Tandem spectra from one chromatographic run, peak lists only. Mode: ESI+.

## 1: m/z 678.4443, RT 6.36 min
120.052 40
121.067 79
133.059 35
133.084 40
164.071 37
177.108 63
184.112 37
209.128 37
221.137 96
235.130 45
247.201 82
291.230 42
311.192 39
337.103 445
338.109 74
349.180 64
354.683 43
365.133 999
366.137 153
367.137 47
367.186 39
371.230 71
379.279 35
390.293 35
431.425 37
455.353 40
493.355 45
518.398 39
545.191 39
546.264 35
602.332 50
603.663 37
644.459 40
661.448 230
662.450 106
675.314 48

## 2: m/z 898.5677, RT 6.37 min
89.035 538
121.062 384
124.048 615
133.084 999
149.125 640
155.087 461
171.112 589
176.998 512
184.115 512
185.098 538
218.080 512
247.206 640
261.231 589
263.175 538
287.139 538
291.223 487
383.266 538
385.285 487
401.232 487
407.244 487
419.211 691
566.262 640
574.448 538
601.784 538
654.297 640
655.371 487
687.312 512
725.825 615
727.427 487
737.570 487
847.549 512
864.394 487
877.467 564
881.570 769
895.051 512

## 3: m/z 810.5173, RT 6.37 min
91.050 301
119.081 169
121.064 176
131.071 176
135.077 264
135.114 264
147.079 250
155.071 206
177.113 257
207.135 198
214.935 198
230.112 206
247.206 404
248.206 176
273.230 220
303.139 169
317.246 169
336.259 169
373.206 191
375.244 169
385.289 169
393.205 198
419.225 235
455.527 176
463.239 176
481.218 206
504.810 206
543.150 191
608.931 176
609.348 176
632.317 191
729.410 338
733.418 213
775.537 176
793.529 999
794.528 800

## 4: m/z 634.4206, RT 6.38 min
107.046 134
119.076 140
121.062 345
122.065 134
123.107 140
128.059 129
131.067 222
133.085 210
134.090 152
139.072 146
145.107 181
159.110 152
177.111 321
191.140 129
215.061 129
221.139 134
222.142 134
243.145 158
247.200 152
254.138 134
280.151 140
281.163 129
298.745 169
309.187 181
335.254 362
337.104 432
338.105 210
361.273 134
365.136 257
460.275 140
491.275 169
492.278 140
573.409 181
617.426 999
618.429 386
619.435 216

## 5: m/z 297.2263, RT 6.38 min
95.085 50
107.083 60
109.101 62
128.030 47
139.108 37
141.088 62
141.125 135
142.128 50
147.076 70
169.156 341
170.160 42
173.131 50
176.116 47
183.136 999
183.185 47
184.139 199
197.160 47
220.028 52
233.222 115
239.241 47
241.153 50
243.201 62
247.080 47
251.234 682
252.240 87
253.183 47
253.243 42
257.244 55
258.249 47
261.221 120
279.229 140
281.230 47
283.177 52
295.069 72

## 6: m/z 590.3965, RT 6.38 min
107.046 123
121.062 54
132.094 65
133.087 120
135.077 57
147.079 54
149.098 54
163.115 57
171.058 68
175.070 76
177.104 114
178.111 60
219.118 63
227.151 65
235.124 63
247.206 71
269.097 63
291.230 161
307.143 63
312.842 57
335.269 112
337.285 57
367.200 63
379.283 93
416.748 68
447.254 109
472.814 87
486.342 68
492.053 57
502.806 65
549.265 60
573.399 999
574.394 256
574.460 76
575.412 142
582.376 57

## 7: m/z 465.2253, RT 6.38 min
122.080 41
127.110 41
131.071 39
139.076 43
144.077 43
147.117 51
153.983 47
163.150 43
175.128 77
205.125 43
223.162 43
240.983 39
253.000 41
260.104 55
261.102 41
269.247 43
272.999 41
278.821 47
281.053 39
283.175 118
284.185 43
317.980 51
364.310 59
378.184 59
383.158 39
385.289 999
386.293 144
387.294 91
402.185 41
415.122 41
424.176 49
437.223 49
442.186 53
460.155 63
462.290 43
463.297 315

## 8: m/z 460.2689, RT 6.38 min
115.057 91
118.076 71
121.063 67
123.060 67
127.152 81
130.076 64
133.083 67
135.080 64
140.956 84
159.075 77
165.087 111
185.003 71
195.118 246
199.021 81
216.176 67
221.159 77
239.972 77
241.104 67
245.109 64
247.205 77
252.162 64
255.151 77
261.099 64
266.151 67
291.223 71
315.176 239
316.182 114
335.257 145
363.311 999
364.310 282
391.094 77
425.388 71
441.268 77
441.319 111
443.331 77
458.344 81

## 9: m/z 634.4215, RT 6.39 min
81.031 46
103.050 43
104.068 45
118.078 43
121.063 134
131.065 81
133.083 291
135.077 45
145.100 58
175.092 96
177.110 204
179.003 48
191.144 45
221.136 132
235.129 99
247.204 82
265.161 77
273.221 81
279.158 43
283.173 62
291.229 187
299.185 55
303.832 53
335.256 91
337.103 413
338.106 77
339.168 43
353.219 51
491.280 211
492.292 50
543.247 45
553.287 50
573.401 45
617.423 999
618.427 326
619.430 89

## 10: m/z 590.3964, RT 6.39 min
104.058 86
107.085 60
109.102 68
119.084 112
121.065 89
127.148 112
132.091 57
133.084 318
135.081 138
135.114 99
157.102 70
177.112 188
179.107 60
221.138 115
235.123 102
247.205 115
248.212 83
255.164 60
263.104 63
268.205 70
273.220 91
274.221 63
281.170 57
291.227 86
309.196 60
335.256 125
353.194 63
353.220 104
412.328 60
438.174 57
447.258 141
448.247 57
513.274 57
559.352 57
573.396 999
574.397 258

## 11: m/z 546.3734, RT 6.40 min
91.057 44
115.050 46
119.089 46
133.081 48
140.072 44
150.066 85
160.089 44
165.092 50
173.969 46
177.108 180
189.132 53
191.107 46
216.109 44
221.137 79
244.925 46
247.204 48
267.160 44
271.151 44
291.225 123
317.243 44
318.256 53
325.827 48
335.255 114
337.102 110
357.154 44
403.230 270
404.232 77
433.940 46
516.315 46
519.242 50
523.313 50
529.369 999
531.377 101
537.849 50
538.350 77
543.338 75

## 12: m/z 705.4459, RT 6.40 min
103.054 52
105.030 84
117.087 56
121.064 90
133.083 185
135.117 61
149.093 52
152.077 56
163.076 79
177.109 115
179.126 63
221.143 106
255.148 56
265.160 68
279.155 52
291.229 138
292.234 56
297.175 61
318.246 52
335.186 75
335.256 79
343.159 75
350.211 61
353.201 93
363.203 63
365.133 999
366.136 179
367.141 66
372.210 56
415.262 61
529.366 59
687.469 54
696.976 90
697.981 59
699.944 81
702.535 93

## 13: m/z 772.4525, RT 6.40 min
142.061 362
153.096 262
167.036 262
169.082 275
183.098 262
200.096 275
203.080 262
213.094 337
214.115 300
215.083 387
227.125 449
230.114 512
243.118 287
244.120 262
265.166 275
271.261 250
274.170 262
309.094 350
326.671 275
354.204 262
373.090 275
379.136 275
419.176 300
419.224 275
435.183 362
435.238 275
457.277 262
507.265 375
523.262 350
685.367 824
686.385 350
702.048 275
759.529 325
768.528 999
769.650 262
770.515 262

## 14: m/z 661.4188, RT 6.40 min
106.069 131
121.063 136
128.147 126
133.085 209
167.118 120
173.110 131
175.097 115
177.110 602
209.114 194
220.134 120
247.198 178
253.136 183
255.154 178
266.167 162
273.220 204
291.227 277
292.236 136
297.173 131
309.182 152
315.185 120
318.168 131
335.252 147
336.258 377
353.213 167
365.134 999
366.134 199
383.737 126
403.194 126
455.279 147
569.341 131
583.451 126
617.424 147
622.309 157
642.457 126
655.957 120
658.510 340

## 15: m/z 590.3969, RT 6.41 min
92.054 38
105.068 57
111.092 42
120.055 53
121.063 149
121.100 44
123.079 44
132.093 41
133.083 210
135.077 95
147.079 51
149.094 41
149.127 51
175.092 73
175.151 41
177.110 72
221.135 51
235.134 64
247.201 50
265.159 99
279.157 45
291.228 136
309.183 53
317.241 55
318.247 50
335.258 117
379.282 54
447.255 112
448.254 80
485.348 41
502.810 41
509.282 39
530.398 39
573.397 999
574.402 321
575.406 130

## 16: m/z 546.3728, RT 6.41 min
91.061 40
95.085 40
103.040 40
108.050 44
118.078 38
121.059 72
121.098 38
132.092 44
133.089 42
144.094 38
147.079 68
160.124 44
177.112 141
192.101 40
208.137 40
209.113 58
221.139 93
225.154 42
235.124 82
245.137 40
261.115 42
271.143 54
291.229 201
317.244 86
335.210 42
335.257 107
337.100 157
340.171 54
403.234 218
404.231 80
418.897 42
458.825 44
529.371 999
530.372 302
531.374 100
532.379 40

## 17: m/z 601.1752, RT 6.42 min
133.084 394
135.089 211
137.125 220
138.086 183
144.079 293
149.054 229
149.091 211
163.076 202
165.077 238
175.096 202
177.043 202
198.004 174
211.059 220
221.139 247
223.133 202
233.068 174
255.123 174
261.113 495
262.105 183
266.069 174
289.099 183
295.230 202
295.691 183
342.103 183
353.200 211
365.137 999
366.135 733
381.093 202
440.349 192
472.727 192
485.973 202
494.287 192
531.335 183
597.368 385
597.402 192
598.374 220

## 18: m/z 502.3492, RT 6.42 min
87.044 58
91.051 77
105.029 51
111.115 49
119.083 88
121.063 49
127.147 51
132.087 54
163.075 51
165.088 91
177.109 79
207.095 51
221.134 72
227.130 56
235.129 84
261.115 56
273.212 56
291.230 305
315.280 51
316.280 61
336.252 63
337.101 56
359.205 424
360.206 168
361.218 51
371.180 61
371.226 54
379.277 51
407.248 58
415.255 54
439.274 63
447.281 51
472.804 51
485.346 999
486.351 333
487.351 86

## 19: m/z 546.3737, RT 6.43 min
133.085 158
165.087 31
177.110 161
221.136 74
247.200 56
291.229 163
292.234 39
317.244 44
335.258 98
337.102 71
403.230 362
404.235 61
485.343 35
529.370 999
530.371 379
531.377 63

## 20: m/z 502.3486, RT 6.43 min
91.057 39
93.068 41
119.039 38
121.062 39
133.083 101
139.107 38
161.132 36
163.115 36
165.092 129
177.110 88
191.113 44
195.119 39
203.049 38
227.133 42
235.138 44
253.145 59
263.930 38
271.152 119
291.228 155
292.234 41
293.252 47
315.178 49
317.239 36
335.260 52
337.107 36
337.262 38
359.203 499
360.206 132
381.684 38
407.343 42
423.320 36
467.335 41
485.345 999
486.346 350
487.354 75
496.309 39

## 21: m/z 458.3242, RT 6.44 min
111.115 75
118.083 75
121.063 170
127.111 72
127.145 144
133.085 262
147.080 154
165.089 174
177.109 111
178.113 72
183.107 79
189.106 79
195.172 72
209.116 220
218.148 75
231.133 75
247.206 88
263.123 75
266.147 72
291.228 131
315.177 966
316.182 193
317.185 75
325.267 69
340.212 75
351.151 75
397.169 72
416.059 118
416.715 75
419.176 115
425.282 75
431.318 79
433.269 72
441.318 999
442.324 324
443.319 151

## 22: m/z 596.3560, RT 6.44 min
111.040 247
124.081 237
133.086 465
135.091 237
139.072 504
142.058 306
163.073 465
171.060 396
177.111 930
213.225 247
214.117 237
215.084 346
219.115 247
221.138 396
232.123 247
238.158 257
243.119 564
246.137 237
251.164 257
257.249 465
274.716 267
287.141 306
309.192 267
331.171 534
338.227 267
347.159 465
401.798 267
405.089 297
509.270 999
510.271 277
568.312 306
586.908 465
587.424 277
589.384 791
589.889 346
593.431 277

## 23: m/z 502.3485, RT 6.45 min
121.063 62
133.083 176
134.087 44
165.089 113
177.110 113
209.116 34
210.118 30
239.146 34
247.202 52
253.145 44
271.154 96
291.229 182
292.232 47
315.176 64
335.257 50
359.205 619
360.207 135
361.207 40
407.334 391
408.337 78
424.358 102
425.361 31
485.345 999
486.347 284
487.350 51

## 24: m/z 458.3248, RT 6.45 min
106.085 32
121.063 53
133.063 31
133.085 140
135.094 38
145.100 32
165.086 64
166.091 36
177.110 67
188.107 40
199.111 33
209.114 110
221.137 50
227.128 85
228.129 36
253.143 36
291.228 90
292.239 33
294.216 35
315.177 999
316.181 156
335.254 64
365.153 32
371.288 33
384.244 39
388.731 33
391.137 33
415.255 35
417.089 33
441.318 729
442.322 195

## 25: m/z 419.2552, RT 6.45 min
100.986 145
105.034 466
106.034 170
133.083 418
141.114 163
143.081 121
163.072 999
164.077 121
166.094 139
171.137 151
175.093 127
177.105 121
188.102 151
199.119 176
217.112 139
221.134 115
229.085 121
239.149 121
240.152 127
243.148 133
245.134 188
248.134 121
265.162 163
273.152 212
276.152 133
279.160 121
289.218 139
316.050 121
318.196 218
331.153 133
334.159 139
353.215 115
384.330 115
400.182 139
417.185 442
417.250 121

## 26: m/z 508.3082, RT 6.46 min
139.069 34
141.159 38
142.993 31
155.095 38
157.097 31
171.060 41
184.106 31
192.997 33
199.120 38
204.039 31
209.170 34
217.180 33
240.144 31
241.147 49
276.155 33
330.220 33
351.216 31
381.187 54
403.242 37
407.337 92
408.342 134
421.214 46
425.367 43
427.145 35
429.316 999
430.320 172
437.151 49
444.142 34
485.159 31
505.802 35
506.325 43

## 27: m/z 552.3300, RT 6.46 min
111.039 999
127.033 543
133.083 701
156.072 403
164.104 578
177.109 911
186.087 648
199.093 526
199.120 789
210.113 421
211.163 438
213.184 456
215.090 491
221.139 859
254.142 438
265.159 911
271.257 403
287.148 438
292.734 421
293.136 403
309.194 491
316.729 438
372.227 421
422.102 403
429.322 403
457.149 561
465.249 859
466.258 876
501.835 421
507.319 473
518.992 508
537.005 403
543.379 894
545.356 421
545.859 508
550.334 438

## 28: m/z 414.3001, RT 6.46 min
105.033 60
105.070 33
118.073 33
119.005 40
119.081 41
121.063 103
122.065 35
127.147 37
131.087 40
132.056 35
133.084 37
137.135 32
147.074 38
163.073 92
165.088 205
167.105 37
177.111 97
182.999 38
183.996 35
196.056 35
209.119 32
211.085 33
220.932 33
229.190 35
271.152 999
272.157 203
280.147 43
323.187 32
325.701 32
353.215 71
371.186 56
372.163 35
397.289 192
398.300 44
399.308 33
400.930 35

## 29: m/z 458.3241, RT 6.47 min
121.063 70
133.083 117
165.090 61
177.110 53
209.115 58
221.137 34
227.126 36
291.230 82
315.178 999
316.181 194
335.257 46
441.319 775
442.320 203
443.319 31

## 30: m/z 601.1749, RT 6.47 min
105.031 336
113.131 185
119.000 185
124.990 210
149.060 244
163.071 286
164.077 294
173.081 235
177.051 193
177.108 201
193.108 244
210.110 193
221.139 176
227.241 193
233.075 395
234.080 470
243.090 201
254.136 201
261.114 269
263.169 210
276.153 269
315.292 235
336.051 227
359.314 210
361.224 218
365.134 999
366.136 227
447.315 201
502.810 201
503.310 227
526.807 218
571.896 193
575.301 218
593.910 277
598.457 218
598.911 201

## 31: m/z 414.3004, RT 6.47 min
89.040 42
93.067 31
96.088 34
103.052 36
105.032 80
111.075 54
118.074 44
119.018 44
121.062 34
127.146 36
133.084 42
147.077 36
150.032 34
163.071 107
165.088 167
165.127 34
177.109 42
183.099 42
195.133 34
209.113 53
233.062 40
271.152 999
272.154 223
273.155 38
291.228 45
308.905 40
349.107 36
354.252 36
359.190 45
375.286 40
375.810 36
397.293 243
398.292 83
399.298 44
411.355 34

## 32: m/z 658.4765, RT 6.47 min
131.072 409
132.090 227
135.043 227
137.095 329
155.179 284
177.110 363
180.996 238
225.163 318
225.216 250
227.232 227
251.128 306
272.262 500
272.290 250
309.122 261
332.185 272
335.844 261
360.182 250
365.135 851
397.260 431
402.161 295
402.276 250
406.755 238
422.372 250
427.375 250
459.282 306
471.338 250
526.383 318
555.133 261
570.343 261
622.398 238
639.460 284
641.481 635
642.494 590
645.438 238
655.385 295
656.493 999

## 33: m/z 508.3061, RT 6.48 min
97.025 179
105.069 211
124.116 211
132.086 195
133.084 468
144.082 258
150.981 179
161.062 195
174.069 179
177.111 328
188.102 304
199.122 336
211.978 211
221.137 523
257.267 203
263.811 195
265.166 320
272.191 187
279.695 203
309.189 187
338.231 359
351.056 187
358.267 211
406.245 250
407.328 258
414.755 203
417.234 336
417.734 195
421.215 242
429.315 999
430.320 375
443.187 273
473.372 187
485.145 234
498.847 281
501.327 203

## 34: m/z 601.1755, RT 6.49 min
105.033 720
106.032 397
125.093 301
133.084 440
149.023 258
149.060 666
150.063 870
163.073 677
164.077 258
165.076 440
166.081 258
178.118 322
183.139 279
233.076 741
261.107 483
276.163 268
289.177 322
295.674 333
296.204 279
308.228 279
308.696 333
337.124 290
342.099 301
343.101 311
359.307 247
364.781 311
365.133 999
381.096 430
415.256 440
428.256 290
479.329 258
583.447 408
593.906 344
594.415 387
594.916 419
598.486 258

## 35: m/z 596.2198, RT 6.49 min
105.033 372
106.032 37
109.063 33
135.091 34
149.058 699
150.061 50
151.070 37
155.063 33
163.074 999
163.964 36
164.077 235
177.106 53
185.192 39
193.084 383
194.089 61
195.097 36
199.032 33
221.114 218
251.119 44
271.261 36
337.244 42
341.099 350
343.843 36
347.174 62
369.130 86
391.204 36
397.248 37
399.142 230
400.144 48
401.139 34
428.766 40
484.287 37
518.318 37
579.220 51
580.223 89
593.846 34

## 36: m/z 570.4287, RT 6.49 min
111.075 152
151.144 158
163.023 128
177.108 432
201.158 140
206.097 146
208.126 134
209.120 134
218.101 140
221.134 128
223.134 177
233.059 158
235.783 158
241.138 128
265.161 213
277.089 134
287.253 164
371.226 426
402.248 140
425.224 134
465.446 134
480.795 152
481.334 171
516.265 134
529.027 152
535.371 140
544.277 134
551.416 414
552.429 225
553.425 999
554.437 335
559.390 158
567.328 134
567.870 158
568.443 585
568.834 171

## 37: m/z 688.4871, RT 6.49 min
133.088 309
134.955 206
175.085 214
177.109 373
195.177 230
221.137 349
261.182 206
265.166 412
283.190 174
298.165 174
309.190 214
337.106 277
342.754 198
345.280 166
354.233 230
371.151 269
371.230 166
377.318 182
397.224 174
401.171 190
412.311 190
438.391 198
503.306 999
504.310 373
516.328 277
525.143 182
564.295 182
589.242 206
607.440 190
667.869 214
671.500 333
681.967 198
682.450 174
682.966 222
685.431 254
685.489 230

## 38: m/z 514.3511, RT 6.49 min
149.127 148
155.095 238
171.097 165
179.115 148
197.076 153
213.225 153
254.154 159
377.330 148
407.256 142
414.756 352
415.249 148
417.234 148
430.814 142
440.278 159
459.341 159
481.351 153
495.329 182
497.353 148
505.863 999
506.360 409
506.611 148
506.867 221
507.368 187
508.339 380
508.840 193
511.807 136
512.318 602
512.833 233

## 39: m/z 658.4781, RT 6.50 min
117.089 161
133.083 261
133.107 155
177.112 130
193.080 137
221.141 360
233.077 180
239.156 137
274.173 161
283.167 149
291.236 155
315.294 223
316.241 124
327.203 124
335.261 155
345.735 155
349.178 124
365.136 186
409.301 180
414.895 137
415.247 168
447.727 149
459.266 137
460.270 143
487.280 137
545.051 143
575.287 130
586.278 137
597.463 180
631.852 143
639.471 192
641.483 999
642.489 304
643.479 143
656.386 149
656.487 441

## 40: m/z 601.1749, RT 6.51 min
105.030 53
112.122 41
133.084 216
134.087 46
141.147 48
149.057 71
150.060 71
163.075 116
164.079 82
177.109 187
188.096 42
221.135 71
233.076 83
243.158 58
261.109 127
265.164 73
327.197 70
337.103 65
353.205 48
365.131 146
366.133 51
367.261 46
371.229 59
415.251 999
416.255 294
417.267 68
462.157 46
494.306 42
560.867 42
581.339 42
583.438 93
584.460 65
593.758 42
593.908 51
594.413 112
595.916 42

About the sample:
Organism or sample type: Homo sapiens
Instrument: maXis
Run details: material: skin swab
Data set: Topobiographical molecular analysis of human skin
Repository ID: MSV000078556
